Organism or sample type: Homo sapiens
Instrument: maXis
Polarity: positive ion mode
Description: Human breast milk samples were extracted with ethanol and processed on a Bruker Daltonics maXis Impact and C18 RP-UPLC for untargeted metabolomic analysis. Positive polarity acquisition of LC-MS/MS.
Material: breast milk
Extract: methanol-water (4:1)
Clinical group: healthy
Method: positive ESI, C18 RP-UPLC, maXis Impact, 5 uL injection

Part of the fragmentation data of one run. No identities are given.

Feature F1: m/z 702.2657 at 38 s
145.0496 (11), 163.0592 (40), 263.0608 (5), 272.0660 (16), 281.0727 (7), 325.1141 (15), 343.1264 (5), 353.0909 (18), 362.0960 (100), 363.1021 (9), 365.1045 (16)

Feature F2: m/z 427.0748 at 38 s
97.0296 (5), 110.9760 (5), 116.9869 (5), 124.9886 (14), 125.9918 (5), 152.9821 (7), 170.9985 (14), 177.0061 (8), 177.0323 (6), 185.0104 (9), 189.0083 (11), 195.0236 (13), 201.0057 (12), 203.0292 (5), 207.0138 (5), 210.0304 (8), 213.0069 (6), 219.0157 (15), 237.0322 (13), 243.9003 (5), 247.0805 (5), 255.0406 (5), 261.0306 (56), 279.0392 (100), 280.0425 (9), 297.0486 (14), 353.0987 (4), 381.0654 (5)

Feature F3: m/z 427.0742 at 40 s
146.9943 (7), 155.0005 (6), 157.0064 (6), 161.9873 (5), 171.0007 (20), 174.9875 (6), 177.0111 (9), 179.0246 (6), 185.0120 (11), 189.0060 (22), 191.0200 (14), 192.9956 (5), 195.0183 (11), 200.0540 (8), 201.0513 (7), 202.0038 (7), 203.0210 (13), 210.0138 (9), 219.0195 (7), 221.0258 (6), 231.0235 (9), 237.0262 (20), 261.0274 (51), 262.0305 (7), 279.0398 (100), 280.0400 (12), 281.0450 (14), 353.0888 (11)

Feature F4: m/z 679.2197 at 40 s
337.1009 (10), 365.1046 (100), 366.1098 (20)

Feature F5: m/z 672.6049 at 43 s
140.0226 (6), 167.0266 (5), 170.0313 (4), 182.0313 (5), 191.0387 (17), 200.0480 (10), 207.0125 (6), 230.0461 (5), 242.0559 (7), 261.0264 (6), 263.0592 (21), 272.0614 (17), 279.0403 (5), 281.0703 (15), 321.0457 (22), 323.0739 (5), 332.0792 (6), 344.0876 (6), 353.0948 (22), 354.0801 (6), 362.0991 (100), 363.0982 (12), 364.1016 (4), 381.0692 (11), 421.0731 (4), 423.0840 (6), 484.1313 (4), 622.0345 (13)

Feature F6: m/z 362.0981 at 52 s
91.0393 (67), 97.0317 (78), 101.0248 (42), 101.0447 (35), 123.9801 (41), 127.0418 (34), 128.0177 (36), 143.0220 (38), 152.0912 (50), 163.0581 (35), 170.9999 (65), 183.0017 (48), 187.9724 (35), 191.0354 (100), 195.0185 (43), 203.0191 (36), 204.9758 (42), 207.0181 (50), 219.0396 (43), 232.0225 (39), 247.9299 (44), 261.0321 (60), 268.9750 (41), 272.0616 (46), 279.0374 (91), 311.9511 (40), 320.8848 (39), 334.0433 (42)

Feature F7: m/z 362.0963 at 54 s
85.0322 (100), 97.0302 (39), 110.0299 (56), 111.0090 (38), 143.9252 (35), 145.0471 (71), 146.9510 (47), 154.0192 (57), 161.0231 (49), 162.0362 (50), 177.0078 (65), 190.9639 (37), 191.0380 (97), 195.0164 (37), 200.0442 (80), 202.9722 (38), 210.0251 (54), 217.0067 (39), 219.0173 (62), 229.0421 (38), 235.0162 (40), 237.0243 (48), 248.9598 (45), 263.0553 (80), 269.9392 (37), 270.9721 (47), 305.0836 (60), 353.0964 (50)

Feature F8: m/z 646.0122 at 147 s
246.1127 (8), 277.1146 (7), 434.9279 (8), 436.9645 (7), 481.8519 (6), 505.7754 (9), 532.1749 (6), 532.8790 (6), 543.9147 (7), 548.5223 (8), 622.0179 (12), 644.0079 (100)

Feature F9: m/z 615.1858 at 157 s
301.0752 (16), 337.1043 (100), 338.1066 (21), 339.1189 (8)

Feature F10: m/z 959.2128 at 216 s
87.0990 (5), 116.0719 (6), 183.1547 (6), 189.1183 (5), 201.1221 (8), 211.1449 (39), 215.0691 (6), 286.1346 (5), 286.1774 (100), 287.1759 (5), 319.1228 (5), 346.1291 (5), 408.2258 (5), 558.7779 (5), 622.0239 (8), 641.4788 (5), 643.9681 (5), 644.0120 (6), 644.6964 (5), 660.7615 (7), 790.8251 (6), 813.8566 (6), 814.8518 (5), 830.3781 (9), 857.0309 (5), 858.9137 (9), 859.3952 (7), 889.3375 (6)

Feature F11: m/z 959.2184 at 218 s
143.1196 (6), 183.1513 (14), 189.1219 (10), 211.1447 (26), 286.1756 (100), 287.1828 (18), 858.6578 (5), 858.8993 (6)

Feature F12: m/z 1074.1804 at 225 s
113.0728 (6), 183.1512 (11), 189.1223 (13), 196.0698 (7), 211.1422 (21), 227.0632 (7), 286.1760 (100), 287.1808 (30), 288.1740 (8), 289.0730 (6), 328.1255 (7), 339.2957 (6), 383.9224 (8), 430.8661 (6), 622.0354 (7), 636.8173 (6), 659.2699 (7), 735.7795 (8), 774.9944 (7), 806.6789 (6), 879.5497 (10), 896.4146 (7), 940.4420 (11), 955.7188 (7), 979.1431 (6), 979.4755 (10), 979.8182 (7), 980.1741 (11)

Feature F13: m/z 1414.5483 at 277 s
183.1493 (78), 185.1645 (47), 211.1437 (57), 213.1594 (56), 226.1186 (27), 310.2102 (100), 311.2138 (22), 354.1770 (52), 395.3023 (33), 423.2994 (38), 448.2322 (17), 453.2491 (45), 552.3127 (39), 553.3198 (13), 666.3575 (14), 784.9387 (15), 785.4374 (16), 787.4378 (14), 862.4752 (18), 863.4858 (13), 1143.6509 (23), 1144.6608 (14), 1308.7235 (14), 1361.0225 (13), 1361.2444 (21), 1361.5118 (21), 1361.7603 (27), 1414.5532 (58)

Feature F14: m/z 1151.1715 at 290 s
136.0753 (31), 169.1003 (44), 183.1479 (73), 198.1230 (39), 211.1422 (57), 217.1360 (35), 226.1180 (100), 244.1652 (55), 245.1277 (36), 261.1242 (36), 268.1643 (63), 318.1471 (47), 340.1614 (70), 367.2381 (43), 410.2392 (63), 411.2434 (35), 453.2455 (39), 465.2088 (34), 473.2413 (62), 474.2401 (33), 566.3296 (60), 578.3029 (45), 584.3056 (68), 584.8078 (42), 677.3943 (47), 699.3373 (31), 889.5469 (32), 942.4906 (37)

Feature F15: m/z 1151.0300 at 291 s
136.0753 (44), 169.0973 (60), 183.1509 (44), 198.1239 (28), 211.1442 (56), 226.1182 (100), 233.1289 (28), 245.1255 (48), 268.1643 (51), 282.1815 (26), 318.1456 (64), 324.2318 (34), 340.1604 (28), 410.2389 (82), 437.2173 (31), 453.2455 (45), 465.2191 (28), 473.2400 (44), 480.3209 (32), 566.3359 (40), 578.2982 (47), 584.3088 (51), 584.8029 (45), 677.3937 (26), 788.4313 (27), 889.5523 (41), 890.5505 (28), 1143.6129 (29)

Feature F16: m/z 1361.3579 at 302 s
136.0767 (16), 169.0978 (19), 183.1461 (36), 198.1253 (17), 211.1448 (33), 226.1192 (100), 245.1287 (22), 268.1658 (20), 282.1838 (15), 318.1424 (19), 323.1654 (28), 340.1678 (17), 344.2029 (24), 367.2360 (18), 410.2391 (15), 425.2499 (19), 436.2574 (29), 480.3168 (25), 512.2924 (15), 578.2961 (15), 598.3070 (27), 624.3693 (35), 697.3738 (17), 776.4658 (17), 889.5354 (19), 946.5226 (17), 1143.6483 (20), 1325.6547 (17)

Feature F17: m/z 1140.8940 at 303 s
183.1461 (63), 197.1286 (14), 198.1211 (22), 199.1301 (14), 211.1452 (38), 217.1313 (17), 226.1190 (100), 226.1554 (19), 227.1239 (14), 245.1316 (31), 257.1259 (19), 260.1068 (14), 309.1546 (15), 339.2004 (18), 340.1592 (27), 344.1962 (18), 388.2131 (17), 422.2322 (25), 436.2577 (23), 440.2522 (16), 460.2294 (20), 470.2303 (14), 533.3129 (14), 624.3627 (20), 776.4561 (21), 862.4753 (19), 889.5422 (15), 1059.6146 (18)

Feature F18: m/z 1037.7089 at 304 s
136.0773 (15), 183.1487 (42), 198.1238 (18), 211.1453 (31), 217.1311 (21), 226.1182 (100), 226.1567 (13), 227.1185 (12), 282.1798 (11), 294.1808 (10), 323.1697 (15), 324.2281 (10), 327.1682 (10), 339.2020 (14), 340.1616 (13), 354.1763 (27), 367.2336 (18), 410.2406 (15), 436.2523 (18), 453.2439 (11), 470.2431 (10), 473.2379 (11), 511.2852 (10), 566.3208 (13), 578.2888 (12), 624.3729 (13), 776.4603 (17), 889.5395 (10)

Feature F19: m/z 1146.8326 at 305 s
169.1302 (34), 183.1499 (25), 198.1253 (14), 211.1430 (54), 212.1456 (21), 226.1183 (100), 227.1266 (17), 233.1267 (15), 245.1279 (19), 246.1322 (16), 268.1678 (20), 323.1703 (37), 325.1874 (18), 339.1969 (16), 340.1581 (25), 367.2303 (27), 410.2336 (27), 425.2440 (17), 436.2544 (59), 437.2585 (15), 473.2380 (22), 480.3187 (18), 572.3301 (21), 598.3004 (21), 624.3702 (16), 663.3976 (16), 776.4715 (21), 1144.6429 (18)

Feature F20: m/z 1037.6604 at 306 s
115.0852 (17), 136.0747 (12), 169.1350 (14), 183.1488 (39), 197.1273 (20), 198.1239 (21), 211.1451 (53), 217.1337 (15), 226.1195 (100), 227.1022 (14), 245.1305 (22), 268.1616 (14), 323.1685 (22), 324.2266 (19), 327.1651 (15), 339.2035 (14), 340.1597 (13), 354.1763 (18), 410.2472 (12), 436.2568 (27), 453.2454 (21), 473.2416 (14), 511.2846 (21), 566.3253 (14), 598.2960 (12), 624.3727 (17), 863.4711 (14), 889.5547 (14)

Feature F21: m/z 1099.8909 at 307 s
115.0894 (19), 136.0743 (28), 183.1487 (33), 211.1426 (49), 217.1343 (16), 226.1179 (100), 245.1296 (19), 286.1826 (16), 325.1840 (18), 327.1682 (19), 354.1762 (26), 381.2445 (16), 408.2299 (16), 436.2495 (33), 438.3018 (16), 440.2454 (18), 453.2417 (19), 480.3207 (18), 487.2690 (16), 507.2202 (22), 533.3054 (19), 598.2988 (21), 624.3678 (21), 697.3582 (16), 721.4127 (21), 862.4744 (20), 906.4962 (18), 1059.6105 (17)

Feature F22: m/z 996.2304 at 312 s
115.0870 (13), 129.1004 (13), 183.1506 (53), 197.1287 (17), 198.1245 (21), 205.1174 (14), 211.1436 (65), 226.1171 (100), 228.1337 (14), 242.1480 (12), 257.1246 (15), 268.1282 (29), 282.1806 (13), 286.1394 (25), 309.1612 (14), 323.1701 (22), 327.1659 (25), 339.2037 (18), 354.1765 (35), 371.2267 (12), 381.2185 (19), 436.2523 (24), 448.2278 (13), 453.2431 (20), 507.2270 (24), 511.2874 (25), 598.2972 (14), 624.3723 (21)

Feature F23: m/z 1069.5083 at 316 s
84.0459 (18), 110.0728 (23), 115.0885 (23), 169.1303 (20), 183.1477 (74), 197.1296 (23), 198.1239 (18), 211.1443 (43), 212.1439 (20), 226.1190 (100), 226.1559 (29), 227.1187 (18), 323.1699 (52), 324.2299 (24), 325.1930 (17), 327.1649 (18), 340.1515 (19), 354.1784 (29), 377.2150 (17), 415.2464 (17), 426.2471 (16), 436.2562 (31), 470.2408 (23), 493.2763 (16), 511.2896 (24), 598.3024 (36), 905.4940 (18), 1015.8383 (17)

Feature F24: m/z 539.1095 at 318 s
145.0131 (4), 179.0277 (3), 184.9545 (3), 189.0431 (4), 235.0932 (5), 243.1467 (4), 268.9912 (6), 273.0646 (4), 349.9526 (4), 353.0880 (4), 362.2494 (3), 376.8167 (5), 377.8186 (4), 386.7650 (3), 416.9247 (4), 439.1072 (5), 450.0876 (5), 451.1192 (3), 452.0779 (4), 465.1144 (3), 478.0005 (4), 480.0961 (9), 482.0998 (11), 493.0598 (4), 509.0991 (4), 522.8699 (4), 537.0997 (7), 539.1120 (100)

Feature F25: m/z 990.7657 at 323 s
84.0461 (14), 120.0826 (18), 171.1093 (15), 183.1482 (50), 209.0900 (19), 211.1433 (26), 212.1426 (15), 226.1187 (100), 245.1270 (12), 261.1205 (17), 309.1613 (14), 321.1862 (12), 323.1671 (18), 337.1450 (11), 339.2101 (19), 354.1757 (22), 388.1634 (13), 412.2623 (11), 436.2558 (35), 453.2461 (23), 470.2490 (11), 566.3359 (12), 598.3047 (13), 624.3752 (25), 640.8781 (11), 697.3501 (11), 750.7531 (11), 893.9961 (12)

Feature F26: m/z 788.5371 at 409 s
135.1201 (9), 184.0727 (100), 223.1342 (5), 265.2500 (6), 276.0683 (6), 339.3094 (6), 352.9816 (8), 392.9000 (5), 403.0933 (6), 405.1237 (5), 447.2091 (7), 458.2005 (6), 463.2287 (5), 484.7036 (5), 544.3351 (5), 544.3687 (6), 545.3502 (12), 554.7397 (6), 581.9497 (5), 603.5263 (31), 604.5274 (7), 605.5260 (5), 649.5124 (6), 660.6841 (5), 662.9061 (6), 701.0932 (5), 707.3180 (6), 713.9535 (6)

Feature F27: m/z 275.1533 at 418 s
105.0683 (6), 149.0197 (7), 149.0698 (6), 160.0451 (6), 163.0286 (12), 165.0075 (14), 167.0008 (5), 167.0549 (6), 171.0180 (8), 188.9384 (7), 199.0433 (5), 213.0613 (6), 223.1094 (6), 228.9576 (6), 239.1312 (18), 256.2562 (10), 257.1413 (38), 271.0862 (5), 275.1530 (100)

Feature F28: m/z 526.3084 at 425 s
88.0417 (8), 98.9881 (10), 115.9643 (8), 167.9757 (17), 173.0230 (9), 184.0712 (24), 186.0854 (7), 188.9486 (8), 216.9948 (9), 226.8959 (7), 242.0505 (9), 308.2913 (11), 341.3049 (100), 342.3016 (11), 342.3944 (7), 343.3062 (9), 347.1161 (8), 354.1497 (8), 354.2989 (8), 387.2472 (8), 397.0539 (9), 411.1187 (7), 436.1003 (7), 436.4716 (7), 461.2812 (7), 465.2414 (38), 492.1192 (7), 508.4158 (7)

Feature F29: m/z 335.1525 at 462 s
97.9793 (13), 130.9997 (25), 140.9850 (36), 143.0014 (23), 150.0623 (10), 153.0214 (12), 153.9918 (17), 155.9866 (10), 161.0094 (20), 163.1491 (11), 170.9960 (27), 174.0629 (10), 174.9926 (36), 175.0204 (17), 182.0011 (10), 188.0273 (11), 189.0411 (12), 191.0463 (11), 199.0085 (11), 201.0052 (13), 203.0044 (10), 207.0487 (18), 237.0585 (10), 245.1065 (11), 279.1258 (12), 317.1790 (100), 318.1880 (17), 333.1495 (29)

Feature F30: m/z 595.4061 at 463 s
144.9651 (4), 241.0832 (5), 256.0099 (4), 299.1830 (4), 307.1096 (5), 317.1794 (85), 318.1788 (11), 320.1639 (6), 322.2283 (5), 329.1968 (8), 334.1703 (5), 335.1883 (100), 336.1934 (18), 337.1751 (6), 339.2827 (5), 436.7957 (4), 535.1533 (4)

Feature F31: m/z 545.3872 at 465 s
155.0349 (6), 179.0302 (4), 186.0193 (5), 227.0951 (4), 237.1926 (4), 261.1286 (4), 297.8954 (5), 301.1927 (4), 317.1787 (84), 318.1867 (12), 325.1065 (4), 332.2976 (4), 332.8251 (5), 335.1903 (100), 336.1918 (27), 337.2047 (5), 339.1887 (9), 343.1970 (5), 355.2177 (7), 377.2671 (5), 423.3712 (7), 423.9214 (4), 427.8302 (5), 456.9708 (5), 519.3860 (5)

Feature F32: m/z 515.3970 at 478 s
98.9876 (8), 99.0187 (11), 104.9847 (8), 112.0272 (26), 116.9868 (9), 130.9999 (15), 149.0137 (20), 167.0223 (26), 181.0177 (9), 223.0475 (82), 224.0500 (8), 231.1416 (47), 240.1506 (8), 241.0550 (12), 241.1491 (9), 313.2037 (20), 313.2716 (37), 331.2158 (100), 331.2561 (9), 332.2193 (10), 334.2193 (9), 349.2240 (28), 350.2532 (37), 350.7579 (19), 359.7578 (9), 387.2386 (39), 388.2498 (22), 405.2462 (21)

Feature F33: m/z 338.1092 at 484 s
128.9859 (21), 131.0003 (42), 140.9856 (44), 143.0004 (26), 149.0141 (18), 155.0026 (28), 157.0150 (25), 159.0124 (25), 161.0092 (24), 165.0033 (27), 166.9973 (17), 169.0184 (26), 170.9972 (60), 172.9913 (61), 174.9895 (93), 179.0113 (17), 179.0320 (19), 182.9973 (17), 183.0304 (49), 185.0111 (44), 189.0057 (100), 195.0399 (18), 199.0290 (37), 203.0184 (32), 209.0537 (19), 239.0567 (24), 319.1963 (34), 320.1987 (20)

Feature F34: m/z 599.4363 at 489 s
319.1967 (27), 320.1971 (5), 337.2028 (100), 338.2094 (21), 339.2107 (6), 355.2160 (21), 356.2187 (5)

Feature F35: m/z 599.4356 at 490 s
319.1928 (20), 320.1931 (4), 337.2059 (100), 338.2072 (16), 339.2144 (7), 355.2169 (25)

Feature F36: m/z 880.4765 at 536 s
86.0974 (6), 104.1025 (6), 121.0586 (5), 152.1127 (5), 268.0049 (6), 283.0293 (8), 285.0004 (8), 291.2352 (6), 292.2467 (5), 303.9844 (5), 305.9820 (100), 306.9898 (12), 307.9768 (10), 325.0354 (6), 355.9174 (5), 383.1696 (4), 421.8716 (4), 461.1487 (5), 502.3351 (7), 508.9093 (4), 575.5045 (8), 577.5169 (5), 583.3297 (5), 589.3455 (4), 603.5264 (17), 604.5471 (11), 605.5546 (11), 880.4788 (33)

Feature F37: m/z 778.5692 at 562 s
149.0578 (5), 155.0115 (5), 184.0728 (100), 185.0772 (12), 189.0023 (6), 267.2721 (7), 292.2984 (5), 299.0612 (4), 385.2711 (5), 387.2898 (32), 388.2910 (14), 389.3080 (21), 390.3007 (5), 393.3094 (5), 465.2410 (5), 514.2686 (5), 574.4662 (5), 597.4986 (13), 598.4885 (7), 603.5342 (5), 604.5402 (6), 616.7261 (5), 634.5812 (12), 637.5458 (5), 694.0024 (5), 722.5958 (5), 775.5578 (5), 776.5472 (7)

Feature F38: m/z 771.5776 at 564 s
123.1235 (8), 149.1349 (6), 166.0116 (5), 184.0733 (79), 186.0767 (8), 187.1607 (6), 219.2153 (5), 236.2376 (6), 289.2539 (5), 291.2662 (6), 309.3046 (6), 311.3240 (6), 341.3002 (8), 367.3373 (5), 482.3351 (5), 501.0187 (6), 585.4816 (5), 603.5289 (8), 604.5281 (6), 605.5394 (7), 627.5400 (21), 628.5431 (21), 629.5491 (100), 630.5497 (36), 631.5474 (5), 727.4590 (5), 729.4866 (10), 769.4700 (7)

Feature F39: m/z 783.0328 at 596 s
99.0797 (8), 115.0756 (11), 117.0921 (4), 157.1196 (10), 175.1353 (6), 184.0734 (100), 184.1795 (4), 203.1267 (12), 215.1601 (5), 233.1690 (7), 300.0606 (5), 339.0397 (5), 341.1969 (6), 417.2441 (15), 475.2821 (7), 475.3173 (4), 531.3197 (6), 533.3264 (6), 591.3715 (14), 647.3900 (5), 649.4175 (5), 649.4431 (6), 651.4305 (7), 707.4557 (7), 751.8750 (5), 765.4933 (8), 777.5531 (4), 781.2041 (6)

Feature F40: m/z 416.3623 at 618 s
101.0594 (7), 137.0669 (8), 150.0254 (6), 150.0689 (26), 151.0757 (100), 151.1131 (7), 151.1333 (8), 152.0807 (18), 161.0940 (7), 163.1445 (6), 164.0849 (5), 171.9579 (8), 174.1017 (6), 191.1049 (37), 192.1072 (7), 213.0412 (7), 248.2115 (7), 269.9650 (6), 274.7615 (6), 315.1008 (6), 416.3640 (26)

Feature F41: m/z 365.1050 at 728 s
115.9677 (6), 185.8865 (8), 197.0848 (6), 200.8520 (6), 203.9990 (6), 218.8680 (9), 219.1737 (5), 222.8625 (6), 236.8793 (7), 258.8602 (11), 264.2646 (6), 266.2477 (5), 270.1815 (5), 277.8667 (8), 278.8980 (8), 290.1433 (7), 305.1674 (5), 347.0931 (8), 362.1567 (5), 365.1004 (100)
